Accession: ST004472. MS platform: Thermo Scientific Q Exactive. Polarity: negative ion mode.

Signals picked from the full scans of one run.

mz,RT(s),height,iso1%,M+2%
358.171,148,1.6e5,-,-
527.267,148,1.1e5,-,-
315.625,148,1.0e5,-,-
196.142,148,2.6e5,-,-
367.165,148,2.2e5,-,-
399.184,148,1.8e5,-,-
239.129,148,1.6e5,-,-
374.139,148,1.6e5,-,-
334.663,148,1.5e5,-,-
356.154,148,1.5e5,-,-
473.257,148,1.2e5,-,-
225.186,149,3.1e5,-,-
149.133,149,2.8e5,-,-
552.298,149,1.8e5,-,-
359.222,149,1.3e5,-,-
187.134,149,1.2e5,-,-
513.288,149,1.1e5,-,-
307.074,149,1.0e5,-,-
213.186,149,7.9e5,18,-
258.991,149,1.8e5,-,-
258.153,149,1.5e5,-,-
357.101,149,5.3e5,23,-
244.137,149,4.4e5,-,-
342.174,149,9.9e4,-,-
401.200,150,5.6e5,22,-
194.126,150,1.1e5,-,-
242.122,150,5.8e5,-,-
284.118,150,1.1e5,-,-
334.161,150,2.4e5,-,-
531.298,151,7.8e5,29,-
387.238,151,3.9e5,24,-
417.195,151,3.1e5,27,-
314.582,151,2.3e5,-,-
327.656,151,1.9e5,-,-
283.987,151,1.9e5,-,-
273.091,151,1.5e5,-,-
347.258,151,1.2e5,-,-
243.125,151,1.0e5,-,-
353.048,151,9.8e4,-,-
315.196,151,6.7e5,22,-
197.154,151,2.3e5,-,-
240.106,151,1.4e5,-,-
293.212,151,1.4e5,-,-
321.243,151,1.2e5,-,-
415.179,151,1.2e5,-,-
313.181,152,2.1e5,-,-
173.118,152,1.2e5,-,-
183.139,152,1.1e5,-,-
340.161,152,1.0e5,-,-
317.212,152,3.5e5,25,-
319.227,152,3.5e5,25,-
327.154,153,4.8e5,-,-
415.143,153,1.2e5,-,-
281.176,153,1.0e5,-,-
363.165,153,2.3e5,44,-
508.303,153,1.2e5,-,-
419.190,153,1.0e5,-,-
299.259,154,8.1e5,-,-
594.240,154,6.1e5,27,-
283.421,154,2.2e5,-,-
415.321,154,2.0e5,27,-
605.405,154,1.4e5,-,-
473.247,154,1.3e5,-,-
546.319,154,1.3e5,-,-
486.254,154,1.0e5,-,-
297.614,154,6.8e5,35,-
329.170,154,6.7e5,44,-
274.048,154,3.6e5,37,-
329.086,154,2.8e5,41,-
485.249,154,2.0e5,51,-
443.353,154,1.5e5,34,-
361.238,154,1.4e5,-,-
797.970,154,1.4e5,-,-
257.175,154,1.4e5,-,-
475.264,154,1.3e5,63,-
549.103,154,1.2e5,-,-
188.035,154,6.7e5,-,-
185.154,154,6.6e5,-,-
263.130,154,5.3e5,30,-
799.008,154,4.2e5,25,-
474.256,154,2.5e5,45,-
264.138,154,2.5e5,31,-
274.099,154,2.1e5,-,-
357.164,154,1.2e5,-,-
300.262,155,2.0e5,-,-
255.066,155,1.6e5,-,-
350.175,155,1.2e5,-,-
130.944,155,4.1e5,-,-
372.160,155,2.1e5,-,-
295.227,155,3.5e5,23,-
255.197,155,2.3e5,-,-
331.191,155,1.4e5,-,-
448.241,156,2.1e5,41,-
441.337,156,1.7e5,-,-
473.327,156,9.9e4,-,-
169.123,156,2.0e5,-,-
518.288,156,1.6e5,-,-
222.091,156,1.5e5,-,-
695.239,157,4.4e5,35,-
142.917,157,3.3e5,-,-
241.181,157,1.7e5,-,-
521.384,157,1.5e5,-,-
179.038,157,8.1e5,-,-
347.115,157,4.5e5,43,-
140.919,157,2.9e5,-,-
209.154,157,2.9e5,-,-
445.368,157,1.2e5,-,-
627.520,157,1.1e5,-,-
364.172,157,1.1e5,-,-
234.109,157,1.0e5,-,-
138.019,157,7.3e5,7,-
461.363,157,2.3e5,43,-
259.075,157,1.5e5,-,-
309.243,157,1.5e5,-,-
222.023,157,1.4e5,-,-
390.240,157,1.2e5,-,-
263.165,157,1.1e5,-,-
531.272,158,7.7e5,27,-
253.144,158,6.7e5,16,-
343.149,158,5.1e5,41,-
250.145,158,2.4e5,-,-
286.739,158,1.1e5,-,-
449.248,158,1.1e5,-,-
153.092,158,5.3e5,-,-
402.020,158,2.1e5,-,-
469.226,158,1.4e5,-,-
745.283,158,1.4e5,-,-
558.291,158,1.0e5,-,-
655.551,158,9.8e4,-,-
271.228,158,8.0e5,16,-
443.247,158,2.8e5,33,-
429.336,158,2.1e5,34,-
387.097,158,1.7e5,-,-
261.222,158,1.5e5,-,-
282.096,158,1.1e5,-,-
283.192,158,1.1e5,-,-
150.009,158,1.2e5,-,-
166.040,159,7.9e5,8,-
283.079,159,4.1e5,21,-
225.062,159,2.5e5,-,-
323.144,159,1.1e5,-,-
265.181,159,3.3e5,-,-
335.222,159,1.9e5,-,-
327.174,159,1.8e5,-,-
164.035,159,1.6e5,-,-
351.164,159,1.4e5,-,-
336.661,159,3.5e5,-,-
289.101,160,2.8e5,-,-
311.222,160,2.2e5,-,-
342.141,160,1.1e5,-,-
473.043,160,1.5e5,-,-
137.024,160,1.0e5,-,-
396.348,160,7.7e5,25,-
219.175,160,3.0e5,-,-
88.004,160,2.5e5,-,-
141.092,160,2.0e5,-,-
434.005,160,1.9e5,-,-
345.185,160,1.9e5,-,-
74.990,160,1.6e5,-,-
299.043,160,1.5e5,-,-
533.288,160,1.0e5,-,-
202.090,161,7.8e5,9,-
242.176,161,6.2e5,16,-
361.180,161,2.8e5,-,-
180.842,161,2.6e5,-,-
178.844,161,2.6e5,-,-
298.046,161,2.1e5,-,-
316.074,161,1.8e5,-,-
241.039,161,1.4e5,-,-
217.011,161,1.3e5,-,-
215.092,161,1.2e5,-,-
221.104,161,1.1e5,-,-
223.076,161,1.1e5,-,-
173.045,161,1.1e5,-,-
329.154,161,5.4e5,29,-
357.149,161,4.7e5,28,-
163.076,161,4.5e5,-,-
334.095,161,3.0e5,-,-
403.191,161,2.3e5,39,-
227.165,161,1.9e5,-,-
639.556,161,1.5e5,-,-
83.014,161,1.4e5,-,-
96.977,161,1.4e5,-,-
413.018,161,1.3e5,-,-
521.082,161,1.3e5,-,-
316.916,161,1.2e5,-,-
212.137,161,1.1e5,-,-
371.243,161,1.0e5,-,-
221.154,161,6.6e5,18,-
237.092,161,5.9e5,18,-
529.256,161,5.1e5,-,-
447.063,161,4.1e5,-,-
359.165,161,4.0e5,28,-
300.987,161,3.9e5,-,-
260.082,161,2.9e5,-,-
299.026,161,2.8e5,-,-
301.165,161,2.4e5,-,-
154.947,161,1.7e5,-,-
341.118,161,1.4e5,-,-
191.107,161,1.2e5,-,-
224.032,161,1.2e5,-,-
288.929,161,1.2e5,-,-
356.676,161,1.1e5,-,-
513.415,161,1.1e5,-,-
371.065,162,7.3e5,27,17
361.023,162,6.7e5,18,-
515.431,162,5.8e5,35,-
405.207,162,3.1e5,-,-
461.118,162,2.7e5,-,-
145.087,162,2.6e5,-,-
479.373,162,2.5e5,-,-
697.285,162,2.2e5,-,-
389.175,162,2.0e5,-,-
261.612,162,1.7e5,-,-
367.212,162,1.7e5,-,-
701.477,162,1.6e5,-,-
445.085,162,1.4e5,-,-
362.184,162,1.1e5,-,-
200.075,162,1.1e5,-,-
113.024,162,1.0e5,-,-
361.187,162,2.8e5,-,-
194.905,162,2.5e5,-,-
463.116,162,2.3e5,-,-
343.133,162,1.3e5,-,-
79.957,162,1.2e5,-,-
185.081,162,1.2e5,-,-
118.030,162,1.1e5,-,-
252.884,162,1.1e5,-,-
641.572,162,7.2e5,35,-
514.274,162,5.4e5,-,-
418.045,162,4.2e5,-,-
501.416,162,3.8e5,-,-
389.090,162,3.4e5,-,-
467.241,162,2.6e5,-,-
637.540,162,2.1e5,-,-
487.399,162,1.9e5,-,-
151.040,162,1.5e5,-,-
374.045,162,1.4e5,-,-
293.630,162,1.1e5,-,-
269.610,163,7.3e5,36,-
404.300,163,5.4e5,42,-
454.170,163,3.8e5,36,-
144.111,163,2.6e5,-,-
530.259,163,1.9e5,-,-
112.971,163,1.6e5,-,-
420.249,163,1.4e5,-,-
96.960,163,5.9e5,-,-
457.226,163,3.3e5,-,-
263.121,163,3.1e5,-,-
459.332,163,3.1e5,-,-
78.896,163,2.3e5,-,-
345.149,163,2.3e5,-,-
477.111,163,1.7e5,-,-
149.060,163,1.7e5,-,-
359.047,163,1.7e5,-,-
119.050,163,1.6e5,-,-
121.014,163,1.5e5,-,-
135.012,163,1.2e5,-,-
283.986,163,2.0e5,-,-
282.096,163,1.5e5,-,-
389.076,163,1.4e5,-,-
305.048,163,1.2e5,-,-
184.991,163,1.2e5,-,-
461.290,163,6.9e5,33,-
418.601,163,6.6e5,-,-
453.176,163,2.6e5,-,-
473.164,163,2.2e5,-,-
613.262,163,1.9e5,-,-
305.119,163,1.5e5,-,-
229.044,163,1.5e5,-,-
224.027,164,6.1e5,-,-
76.970,164,4.9e5,-,-
208.043,164,4.5e5,-,-
400.305,164,4.4e5,-,-
213.149,164,4.0e5,-,-
724.598,164,4.0e5,-,-
542.242,164,3.6e5,-,-
431.338,164,2.9e5,-,-
497.276,164,2.5e5,-,-
243.196,164,2.4e5,-,-
349.167,164,2.2e5,-,-
135.045,164,2.1e5,-,-
327.127,164,1.9e5,-,-
246.007,164,7.8e5,-,-
769.501,164,3.3e5,69,-
258.991,164,3.2e5,-,-
268.080,164,2.4e5,-,-
122.037,164,2.2e5,-,-
294.985,164,2.2e5,-,-
337.669,164,2.1e5,-,-
297.170,164,2.0e5,-,-
217.017,164,2.0e5,-,-
329.599,164,1.9e5,-,-
510.252,164,5.9e5,-,-
255.102,164,4.0e5,-,-
608.283,164,3.4e5,-,-
722.597,164,2.6e5,-,-
546.263,164,2.2e5,-,-
99.926,164,1.5e5,-,-
271.119,165,4.3e5,-,-
456.167,165,4.2e5,-,-
225.025,165,3.9e5,-,-
621.400,165,3.8e5,-,-
264.008,165,3.4e5,-,-
363.165,165,2.7e5,-,-
560.335,165,2.6e5,-,-
297.153,165,2.4e5,-,-
349.086,165,8.3e5,-,-
231.992,165,8.0e5,-,-
715.608,165,7.9e5,38,-
696.566,165,7.1e5,-,-
723.594,165,6.5e5,-,-
116.928,165,5.7e5,-,-
311.295,165,5.4e5,-,-
556.332,165,5.4e5,54,-
401.291,165,5.1e5,-,-
473.383,165,4.3e5,-,-
473.283,165,3.5e5,-,-
325.184,165,3.3e5,-,-
410.222,165,3.1e5,-,-
217.042,165,3.1e5,-,-
178.014,165,3.0e5,-,-
172.957,165,3.0e5,-,-
100.737,165,2.9e5,-,-
561.309,165,2.6e5,-,-
279.160,165,2.6e5,-,-
280.115,165,2.6e5,-,-
537.342,165,2.5e5,-,-
515.303,165,2.3e5,-,-
611.246,165,2.3e5,-,-
309.101,165,2.2e5,-,-
295.085,165,1.2e5,-,-
475.179,165,1.2e5,-,-
287.105,165,1.1e5,-,-
150.056,165,1.1e5,-,-
305.023,165,1.1e5,-,-
237.149,165,1.0e5,-,-
130.944,165,6.4e5,-,-
329.096,165,5.3e5,-,-
688.580,165,5.2e5,-,-
694.566,165,4.6e5,-,-
652.294,165,4.2e5,-,-
217.984,165,3.6e5,-,-
223.134,165,3.4e5,-,-
243.992,165,3.2e5,-,-
481.256,165,3.2e5,-,-
509.122,165,2.9e5,-,-
337.167,165,2.9e5,-,-
305.096,165,2.4e5,-,-
494.257,165,2.0e5,-,-
156.001,165,1.2e5,-,-
259.969,165,1.1e5,-,-
203.002,166,3.1e5,-,-
190.014,166,2.7e5,-,-
285.207,166,2.1e5,-,-
594.240,166,6.7e5,32,-
96.960,166,6.0e5,-,-
376.269,166,5.5e5,-,-
865.501,166,5.0e5,52,-
172.991,166,4.5e5,-,-
311.168,166,3.6e5,-,-
107.050,166,3.4e5,-,-
288.113,166,2.8e5,-,-
167.035,166,2.4e5,-,-
599.246,166,2.4e5,-,-
299.119,166,2.3e5,-,-
475.769,166,2.3e5,-,-
281.123,166,2.3e5,-,-
377.234,166,1.1e5,-,-
306.127,166,9.8e4,-,-
613.540,166,7.9e5,-,-
262.620,166,6.9e5,-,-
530.277,166,6.2e5,-,-
614.544,166,5.1e5,-,-
483.168,166,5.1e5,-,-
417.583,166,4.8e5,-,-
351.217,166,3.6e5,-,-
447.133,166,2.6e5,-,-
315.254,166,2.5e5,-,-
653.297,166,2.3e5,-,-
292.621,166,2.3e5,-,-
350.090,166,2.0e5,-,-
327.959,166,2.0e5,-,-
503.207,167,7.2e5,32,-
373.258,167,6.4e5,-,-
80.893,167,4.4e5,-,-
78.896,167,4.1e5,-,-
137.024,167,2.6e5,-,-
218.976,167,2.6e5,-,-
356.175,167,2.3e5,-,-
265.148,167,2.0e5,-,-
401.200,167,1.6e5,-,-
172.011,167,1.2e5,-,-
353.325,167,1.0e5,-,-
305.048,167,9.8e4,-,-
376.280,167,7.5e5,-,-
372.274,167,6.8e5,-,-
250.019,167,5.1e5,-,-
314.975,167,4.1e5,-,-
585.509,167,3.8e5,-,-
